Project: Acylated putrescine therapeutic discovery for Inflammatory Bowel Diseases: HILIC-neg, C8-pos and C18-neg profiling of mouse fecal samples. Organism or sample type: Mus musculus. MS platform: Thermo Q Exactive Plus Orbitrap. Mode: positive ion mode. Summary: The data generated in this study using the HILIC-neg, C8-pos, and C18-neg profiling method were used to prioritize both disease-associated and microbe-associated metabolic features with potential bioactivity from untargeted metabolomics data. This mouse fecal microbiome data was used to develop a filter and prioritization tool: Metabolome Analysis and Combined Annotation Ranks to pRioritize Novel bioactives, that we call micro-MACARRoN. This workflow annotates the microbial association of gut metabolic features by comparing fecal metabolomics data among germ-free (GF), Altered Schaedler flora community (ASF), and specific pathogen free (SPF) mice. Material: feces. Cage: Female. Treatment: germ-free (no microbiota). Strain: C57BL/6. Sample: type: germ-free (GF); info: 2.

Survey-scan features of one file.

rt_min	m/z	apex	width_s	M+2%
8.84	692.405	7.9e5	4	-
8.85	653.991	2.6e5	7	-
8.85	691.265	2.5e5	4	-
8.86	366.139	6.6e5	7	-
8.86	566.552	6.0e5	3	-
8.86	658.540	5.4e5	3	-
8.86	683.502	5.0e5	5	-
8.86	701.465	4.8e5	3	-
8.86	690.605	3.5e5	4	-
8.86	642.981	3.4e5	5	-
8.86	692.561	2.8e5	4	-
8.86	810.601	5.5e5	8	-
8.86	678.545	5.3e5	4	-
8.86	643.232	4.0e5	5	-
8.86	707.482	2.7e5	3	-
8.86	537.489	2.7e5	4	-
8.86	769.454	2.6e5	3	-
8.86	690.764	2.5e5	8	-
8.87	716.617	2.8e5	5	-
8.87	643.484	2.7e5	4	-
8.87	851.635	3.4e5	1	-
8.87	851.968	2.2e5	3	-
8.88	584.525	4.2e5	4	-
8.88	836.625	4.1e5	4	-
8.89	772.629	4.4e5	5	-
8.89	581.449	3.0e5	5	-
8.89	679.756	2.8e5	5	-
8.89	591.440	2.6e5	6	-
8.90	842.672	8.3e5	4	-
8.90	632.728	3.1e5	5	-
8.90	423.399	3.1e5	4	-
8.90	748.585	2.6e5	4	-
8.90	679.506	2.5e5	2	-
8.90	864.654	1.2e6	4	17
8.90	794.612	6.9e5	4	-
8.91	705.413	7.6e5	4	-
8.91	632.227	4.8e5	8	-
8.91	589.480	3.2e5	6	-
8.92	602.426	5.6e5	6	-
8.92	631.976	3.9e5	7	-
8.92	826.639	2.8e5	5	-
8.92	837.626	2.5e5	5	-
8.93	814.506	2.9e5	5	-
8.93	834.601	4.0e5	4	-
8.93	668.751	2.6e5	4	-
8.93	669.002	2.5e5	4	-
8.94	613.423	7.5e5	5	-
8.94	750.544	5.8e5	4	-
8.94	792.590	4.9e5	5	-
8.94	627.497	4.0e5	4	-
8.94	385.383	3.3e5	7	-
8.94	622.541	2.9e5	3	-
8.95	657.995	2.3e5	6	-
8.96	523.509	2.6e5	5	-
8.96	353.266	5.1e5	8	-
8.96	540.535	4.6e5	5	-
8.96	381.298	4.0e5	8	-
8.96	563.504	3.2e5	4	-
8.96	657.743	2.3e5	7	-
8.97	876.571	4.4e5	3	20
8.97	306.277	4.1e5	8	-
8.97	893.561	2.8e5	3	-
8.98	694.268	2.2e5	5	-
8.98	278.245	2.4e5	7	-
8.99	361.327	5.1e5	7	-
8.99	718.574	4.9e5	4	-
8.99	449.154	3.9e5	7	-
8.99	720.590	3.1e5	4	-
8.99	590.549	2.9e5	3	-
8.99	832.583	5.3e5	3	-
8.99	568.567	3.9e5	4	-
8.99	852.654	2.8e5	3	22
9.00	768.554	1.0e6	4	17
9.00	646.738	4.2e5	7	-
9.00	369.352	2.2e5	4	-
9.01	646.488	2.5e5	6	-
9.02	672.253	2.3e5	7	-
9.02	651.567	5.5e5	4	16
9.03	596.599	2.3e5	3	-
9.03	593.515	6.6e5	3	-
9.04	774.601	4.7e5	5	13
9.04	566.552	3.9e5	4	-
9.04	614.554	3.0e5	5	-
9.04	677.467	2.4e5	4	-
9.05	659.503	2.4e5	5	-
9.05	672.504	2.3e5	5	-
9.05	983.875	8.9e5	3	28
9.05	646.988	3.1e5	7	-
9.06	366.139	4.3e5	5	-
9.06	796.626	2.8e5	2	-
9.07	565.567	1.2e6	4	6
9.07	699.413	7.1e5	3	-
9.09	790.559	3.8e5	7	-
9.11	592.449	3.1e5	3	-
9.11	703.546	7.3e5	4	6
9.11	399.398	6.0e5	5	-
9.11	828.520	5.5e5	3	17
9.11	569.433	3.1e5	3	-
9.12	661.248	2.5e5	9	-
9.12	475.415	9.8e5	5	7
9.12	419.352	5.1e5	4	-
9.12	589.531	2.4e5	3	-
9.13	563.523	9.0e5	4	-
9.13	814.622	2.6e5	4	-
9.13	770.569	4.1e5	3	-
9.13	578.530	3.9e5	4	-
9.14	752.561	2.8e5	3	-
9.14	656.618	6.2e5	4	-
9.14	685.518	3.4e5	6	-
9.15	677.583	5.5e5	3	17
9.15	340.292	4.2e5	3	-
9.15	703.483	3.2e5	4	-
9.15	624.499	2.6e5	7	-
9.15	902.624	2.3e5	4	-
9.15	620.533	6.7e5	3	-
9.16	337.273	1.3e6	4	-
9.16	1000.788	3.9e5	5	30
9.16	708.510	3.7e5	3	-
9.16	563.446	2.3e5	3	-
9.17	736.543	5.0e5	4	-
9.17	327.078	3.2e5	3	-
9.17	762.559	2.6e5	5	-
9.17	674.439	5.5e5	3	-
9.17	607.391	2.8e5	4	-
9.18	730.634	2.5e5	3	-
9.18	737.547	2.9e5	4	-
9.19	682.634	5.8e5	4	-
9.19	701.409	5.6e5	6	17
9.19	713.607	2.5e5	3	-
9.19	675.758	2.6e5	5	-
9.19	600.556	6.4e5	6	12
9.19	735.590	3.4e5	4	-
9.22	607.470	2.5e5	4	-
9.23	674.515	7.4e5	4	-
9.23	728.559	5.7e5	5	-
9.23	950.541	2.5e5	3	-
9.24	802.677	1.0e6	4	18
9.24	675.518	3.4e5	4	-
9.24	688.609	3.0e5	6	-
9.24	490.426	2.7e5	3	-
9.24	770.606	2.4e5	5	-
9.25	629.512	6.2e5	4	-
9.25	624.557	4.7e5	4	-
9.25	693.564	9.8e5	6	14
9.25	746.570	9.3e5	4	14
9.26	810.599	6.0e5	3	-
9.26	794.606	3.7e5	3	-
9.26	709.429	2.2e5	3	-
9.26	630.515	2.7e5	4	-
9.27	752.560	8.5e5	4	-
9.27	706.421	6.9e5	4	-
9.27	761.607	4.4e5	3	-
9.27	366.140	3.8e5	5	-
9.27	668.656	3.5e5	4	-
9.28	668.531	2.3e5	5	-
9.29	662.572	3.4e5	5	-
9.29	667.527	5.1e5	5	-
9.30	850.675	4.3e5	3	12
9.30	656.619	6.1e5	4	-
9.30	678.601	5.4e5	3	12
9.31	857.606	2.4e5	3	30
9.31	817.613	4.7e5	3	19
9.31	657.623	2.9e5	4	-
9.32	1006.741	4.3e5	3	26
9.32	339.289	8.3e5	3	-
9.33	1028.723	2.4e5	3	-
9.33	595.530	4.2e5	4	-
9.34	822.643	4.0e5	4	-
9.34	670.635	3.7e5	3	-
9.34	814.633	3.9e5	7	18
9.35	546.512	2.2e5	3	-
9.35	428.425	4.5e5	4	-
9.35	623.501	3.3e5	3	-
9.35	411.399	3.0e5	4	-
9.35	951.727	2.5e5	7	23
9.36	545.509	6.4e5	3	-
9.36	682.635	5.2e5	4	13
9.36	601.475	2.3e5	4	-
9.36	585.501	9.8e5	4	9
9.36	704.617	4.9e5	3	11
9.36	594.564	3.7e5	3	18
9.37	598.560	5.7e5	3	-
9.37	683.598	4.0e5	5	-
9.37	599.502	3.0e5	3	-
9.37	800.618	2.6e5	4	22
9.39	880.686	4.3e5	3	18
9.39	858.704	2.6e5	4	-
9.39	381.298	3.5e5	109	-
9.39	568.567	2.5e5	5	-
9.41	596.598	3.2e5	3	-
9.41	866.670	3.1e5	4	-
9.41	844.688	2.4e5	4	-
9.41	618.580	2.3e5	3	-
9.44	603.534	1.1e6	5	12
9.44	646.537	3.7e5	4	-
9.44	339.289	1.1e6	3	-
9.45	816.693	1.0e6	3	-
9.45	838.674	1.1e6	4	14
9.45	545.509	7.1e5	4	12
9.45	667.527	5.0e5	5	-
9.45	662.572	3.9e5	3	-
9.45	621.545	3.2e5	4	-
9.46	594.582	6.1e5	3	-
9.46	337.273	2.5e5	4	-
9.47	341.305	4.1e5	5	-
9.47	642.586	4.1e5	9	-
9.47	824.659	3.2e5	4	-
9.48	662.606	5.6e5	4	10
9.48	640.623	7.5e5	4	12
9.49	279.232	2.8e5	8	-
9.49	593.599	5.0e5	4	-
9.52	692.616	4.9e5	3	-
9.52	670.635	4.3e5	4	-
9.52	730.575	6.1e5	4	-
9.52	353.266	4.4e5	111	-
9.53	628.552	2.8e5	7	-
9.54	666.640	3.3e5	4	-
9.54	688.622	2.9e5	4	-
9.55	684.651	6.1e5	4	-
9.55	678.604	3.1e5	4	-
9.55	930.656	2.2e5	4	20
9.56	857.605	2.7e5	4	23
9.56	685.517	2.9e5	4	-
9.56	894.702	2.8e5	3	-
9.57	679.432	5.0e5	4	10
9.58	704.617	3.3e5	3	-
9.58	682.635	3.3e5	4	-
9.59	650.645	3.0e5	3	-
9.59	636.557	2.2e5	1	-
9.59	628.588	9.2e5	5	12
9.60	808.665	4.4e5	4	-
9.61	635.502	7.3e5	5	11
9.62	832.611	2.3e5	5	31
9.64	580.603	2.3e5	4	-
9.65	830.709	1.0e6	4	17
9.65	601.517	3.0e5	4	-
9.67	813.686	2.3e5	4	-
9.67	780.591	2.3e5	3	-
9.68	676.622	6.0e5	4	9
9.69	654.640	5.5e5	4	13
9.72	706.633	1.3e6	4	13
9.72	684.651	1.2e6	4	12
9.72	882.702	5.9e5	6	-
9.72	860.720	4.4e5	6	17
9.72	567.457	4.0e5	5	-
9.72	536.439	3.4e5	4	-
9.72	677.549	2.3e5	3	-
9.73	813.569	5.4e5	5	22
9.73	661.518	3.8e5	4	-
9.73	654.604	3.7e5	4	-
9.75	647.551	3.3e5	4	-
9.75	850.675	2.4e5	4	-
9.76	686.607	4.8e5	3	-
9.77	664.625	3.8e5	3	-
9.77	651.533	2.5e5	3	-
9.77	627.533	2.6e5	4	-
9.78	648.573	2.8e5	3	-
9.79	626.591	1.1e6	4	-
9.80	859.643	4.2e5	5	20
9.81	449.154	5.1e5	115	-
9.81	629.549	4.2e5	4	-
9.82	775.564	7.4e5	3	16
9.82	784.625	4.2e5	3	17
9.83	950.931	3.3e5	5	-
9.83	646.611	3.2e5	3	-
9.83	770.609	2.8e5	4	15
9.84	624.628	3.2e5	6	17
9.85	575.481	3.9e5	3	-
9.85	714.640	3.5e5	4	-
9.85	852.691	2.8e5	5	-
9.86	570.525	4.2e5	4	13
9.86	719.595	3.3e5	4	-
9.88	666.604	9.9e5	6	13
9.88	644.596	8.3e5	3	-
9.89	896.717	8.8e5	4	18
9.89	874.735	7.3e5	4	17
9.89	847.643	7.0e5	4	18
9.90	842.688	2.4e5	4	24
9.92	465.467	3.3e5	3	-
9.92	720.648	2.5e5	4	-
9.92	698.666	2.4e5	4	-
9.93	745.611	2.3e5	3	-
9.93	656.583	3.9e5	9	14
9.93	740.655	2.7e5	3	18
9.93	835.643	7.5e5	4	-
9.93	688.622	7.1e5	4	-
9.93	666.640	6.2e5	4	-
9.93	830.687	3.3e5	4	18
9.93	661.539	2.3e5	9	-
9.95	667.643	3.0e5	4	-
9.95	702.638	2.7e5	3	-
9.96	685.413	5.3e5	4	19
9.96	669.441	3.7e5	4	11
9.96	697.575	3.0e5	5	-
9.97	605.549	2.5e5	4	-
9.97	652.661	4.7e5	4	-
9.98	607.566	7.8e5	5	13
9.98	674.642	2.4e5	4	-
9.98	653.664	2.2e5	4	-
9.99	928.761	2.7e5	6	-
10.00	933.716	4.1e5	5	-
10.01	663.532	3.3e5	6	13
10.01	341.305	3.5e5	7	-
10.01	571.488	3.2e5	4	-
10.01	541.475	3.1e5	4	-
10.01	656.619	3.0e5	6	-
10.01	540.470	4.8e5	4	-
10.04	818.688	1.1e6	3	17
10.05	631.564	5.6e5	5	-
10.05	638.644	2.8e5	5	-
10.05	609.582	2.7e5	5	-
10.05	383.367	2.4e5	4	-
10.05	828.651	2.9e5	6	-
10.06	856.703	1.2e6	4	20
10.07	835.643	4.9e5	4	-
10.07	744.594	2.6e5	4	-
10.08	749.548	2.6e5	4	-
10.08	636.629	9.5e5	4	-
10.08	830.689	2.5e5	4	-
10.09	704.653	3.0e5	5	-
10.09	836.647	2.6e5	4	-
10.09	682.671	4.2e5	4	-
10.09	658.611	4.1e5	4	-
10.09	536.438	7.8e5	4	-
10.10	670.612	3.1e5	3	-
10.11	648.629	6.5e5	3	-
10.11	916.709	3.2e5	9	-
10.12	584.562	2.7e5	5	-
10.13	915.705	4.9e5	9	-
10.13	540.469	3.1e5	4	-
10.13	909.713	2.3e5	6	-
10.14	620.577	6.2e5	4	17
10.14	673.574	4.9e5	3	-
10.14	672.627	2.9e5	6	-
10.15	668.619	3.2e5	4	-
10.16	849.659	2.8e5	4	21
10.16	825.658	2.5e5	3	15
10.16	538.454	3.8e5	3	-
10.17	569.472	3.6e5	9	-
10.17	662.587	2.5e5	3	-
10.19	654.622	3.6e5	3	16
10.19	910.754	2.8e5	10	-
10.20	397.383	8.0e5	5	5
10.21	536.438	1.2e6	4	-
10.22	853.631	3.5e5	5	-
10.22	886.750	3.0e5	5	24
10.22	535.430	2.6e5	4	-
10.23	657.580	2.9e5	4	-
10.23	684.614	2.8e5	11	-
10.23	279.232	2.6e5	9	-
10.23	891.705	3.9e5	7	-
10.24	653.663	3.2e5	6	-
10.25	712.660	2.8e5	4	-
10.27	565.475	2.9e5	7	-
10.29	543.493	8.0e5	8	12
10.29	699.591	7.4e5	4	12
10.29	694.635	5.1e5	4	12
10.29	718.668	3.9e5	4	-
10.29	681.687	2.8e5	3	-
10.29	688.600	2.5e5	3	-
10.29	581.450	2.4e5	7	-
10.29	696.687	5.2e5	4	12
10.31	760.646	4.1e5	4	19
10.31	727.566	3.7e5	4	17
10.31	765.601	2.6e5	5	-
10.32	744.593	1.2e6	4	18
10.32	749.548	9.1e5	4	14
10.33	648.608	9.2e5	3	-
10.33	653.564	6.2e5	4	-
10.33	839.674	5.9e5	4	16
10.33	858.719	4.5e5	4	17
10.33	758.609	3.2e5	4	15
10.33	834.718	2.7e5	4	19
10.33	913.769	9.6e5	6	-
10.33	863.674	7.6e5	4	20
10.33	878.732	2.5e5	6	-
10.34	933.693	2.3e5	5	24
10.34	877.728	4.1e5	5	-
10.35	914.773	3.1e5	6	-
10.35	918.724	1.3e6	6	-
10.36	664.661	6.7e5	4	-
10.36	611.598	6.1e5	4	9
10.36	633.580	1.0e6	4	9
10.37	686.643	6.3e5	4	-
10.37	593.586	2.8e5	5	-
10.37	749.585	2.6e5	3	15
10.38	744.629	6.2e5	4	-
10.38	916.709	4.5e5	6	-
10.39	915.706	7.4e5	6	-
10.40	910.750	8.6e5	6	-
10.43	741.617	2.5e5	4	-
10.45	637.613	8.3e5	4	13
10.45	902.781	2.3e5	6	-
10.45	909.694	2.3e5	6	-
10.45	654.640	4.4e5	4	-
10.46	668.656	2.6e5	4	-
10.46	666.676	6.8e5	4	13
10.46	619.602	2.8e5	4	-
10.46	576.551	1.1e6	4	-
10.46	567.490	7.9e5	6	-
